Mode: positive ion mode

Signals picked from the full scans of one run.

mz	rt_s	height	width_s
291.063	89	4.0e1	8
290.081	89	3.9e1	8
233.057	89	1.4e2	8
668.080	89	3.6e1	7
1052.211	89	3.4e1	3
180.054	89	3.3e1	8
664.111	90	6.8e1	7
665.152	90	4.5e1	3
483.113	91	4.5e1	5
130.964	91	3.4e1	4
428.036	92	3.4e1	4
146.063	93	3.5e1	4
186.952	94	3.2e1	4
491.969	94	7.2e1	7
158.000	95	4.4e1	7
493.969	95	3.9e1	3
411.004	96	9.3e1	5
146.061	96	3.8e1	3
476.001	96	3.4e1	6
141.958	98	1.4e2	90
228.964	101	1.0e2	8
211.962	101	1.0e2	8
228.007	101	4.4e1	6
298.008	101	4.1e1	3
326.962	101	6.2e1	7
256.964	101	4.7e1	5
128.950	104	5.1e1	26
502.112	106	4.7e1	4
186.956	108	3.4e1	10
173.139	110	3.7e1	4
482.101	113	8.5e1	5
130.048	113	1.2e2	4
538.123	113	1.2e2	3
298.562	113	8.7e1	4
409.078	113	7.3e1	4
275.561	113	6.4e1	4
136.074	114	6.8e1	4
241.153	114	4.3e1	11
319.057	114	4.1e1	4
667.071	114	3.9e1	5
